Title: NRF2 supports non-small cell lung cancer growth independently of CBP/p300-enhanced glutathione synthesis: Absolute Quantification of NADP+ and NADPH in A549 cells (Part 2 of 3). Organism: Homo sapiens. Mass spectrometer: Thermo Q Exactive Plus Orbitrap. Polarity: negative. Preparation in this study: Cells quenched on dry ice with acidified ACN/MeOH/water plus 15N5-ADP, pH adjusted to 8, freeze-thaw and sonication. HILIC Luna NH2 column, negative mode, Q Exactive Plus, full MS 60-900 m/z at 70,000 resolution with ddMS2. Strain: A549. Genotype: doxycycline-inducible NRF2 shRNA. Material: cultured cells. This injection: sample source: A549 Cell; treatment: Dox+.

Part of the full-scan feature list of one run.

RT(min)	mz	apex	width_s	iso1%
0.71	164.000	2.7e5	6	-
0.71	464.971	2.5e5	5	-
0.71	292.966	2.1e5	7	-
0.71	371.975	1.8e5	2	-
0.71	197.043	1.6e5	3	-
0.71	366.054	1.4e5	4	-
0.71	485.313	1.2e6	6	26
0.71	273.128	4.7e5	4	-
0.71	214.049	4.0e5	6	-
0.71	494.302	3.7e5	8	-
0.71	273.998	3.6e5	5	-
0.71	281.997	3.5e5	7	-
0.71	447.276	2.8e5	7	-
0.71	308.979	2.3e5	5	-
0.71	355.131	1.8e5	3	-
0.71	364.000	1.8e5	4	-
0.71	525.999	1.6e5	2	-
0.72	407.281	1.4e6	6	23
0.72	221.985	1.3e6	6	-
0.72	63.963	1.0e6	4	-
0.72	132.982	5.1e5	28	-
0.72	346.974	2.8e5	22	-
0.72	356.001	2.6e5	5	-
0.72	125.097	2.3e5	5	-
0.72	480.286	2.0e5	5	-
0.72	599.381	1.8e5	6	-
0.72	584.952	1.7e5	1	-
0.72	314.117	1.7e5	4	-
0.72	390.255	2.8e5	4	-
0.72	635.358	2.1e5	6	-
0.73	108.013	1.1e6	7	-
0.73	498.315	4.2e5	6	-
0.73	218.999	2.8e5	27	-
0.73	393.030	2.6e5	7	-
0.73	454.271	1.9e5	5	-
0.73	265.048	1.8e5	5	-
0.73	176.000	2.8e5	5	-
0.73	311.027	2.5e5	6	-
0.73	399.037	1.8e5	4	-
0.73	442.271	1.8e5	5	-
0.73	555.354	1.5e5	7	-
0.73	382.968	1.5e5	23	-
0.74	377.056	6.8e5	7	-
0.74	525.344	3.0e5	7	-
0.74	257.047	2.3e5	5	-
0.74	295.053	1.1e6	7	-
0.74	419.281	6.9e5	6	-
0.74	459.059	6.4e5	6	-
0.74	467.302	4.8e5	8	-
0.74	537.344	3.3e5	6	-
0.74	146.059	2.5e5	7	-
0.74	479.303	2.4e5	6	-
0.74	207.969	2.2e5	6	-
0.74	432.265	1.7e5	4	-
0.74	445.296	1.6e5	5	-
0.74	493.318	1.6e5	6	-
0.74	425.984	1.3e5	2	-
0.74	156.054	1.2e5	2	-
0.75	497.313	1.5e6	6	-
0.75	449.292	1.0e6	8	23
0.75	186.039	7.7e5	5	-
0.75	435.276	7.6e5	5	22
0.75	523.329	7.0e5	6	32
0.75	433.297	6.6e5	6	-
0.75	539.324	6.3e5	8	-
0.75	509.313	5.0e5	7	31
0.75	468.286	4.9e5	5	-
0.75	299.098	4.7e5	4	-
0.75	525.308	4.6e5	7	-
0.75	271.004	4.5e5	6	-
0.75	461.292	4.5e5	7	-
0.75	174.060	3.9e5	6	-
0.75	569.334	3.3e5	8	-
0.75	475.307	3.1e5	6	-
0.75	364.239	3.1e5	6	-
0.75	541.339	3.1e5	5	-
0.75	235.031	2.8e5	10	-
0.75	683.268	2.5e5	7	-
0.75	246.003	2.4e5	8	-
0.75	471.297	2.3e5	6	-
0.75	551.324	2.2e5	7	-
0.75	211.064	2.1e5	6	-
0.75	406.249	2.0e5	6	-
0.75	217.101	1.8e5	4	-
0.75	581.334	1.7e5	8	-
0.75	496.282	1.7e5	5	-
0.75	576.322	1.7e5	3	-
0.75	375.016	1.7e5	3	-
0.75	519.297	1.6e5	4	-
0.75	521.313	1.3e5	6	-
0.75	285.101	1.4e6	8	24
0.75	191.995	1.2e6	7	-
0.75	236.066	1.0e6	5	-
0.75	176.047	7.9e5	6	16
0.75	527.324	7.1e5	6	23
0.75	513.308	6.1e5	7	-
0.75	553.340	5.1e5	6	34
0.75	229.023	4.6e5	4	-
0.75	491.302	4.2e5	7	-
0.75	125.007	3.7e5	8	-
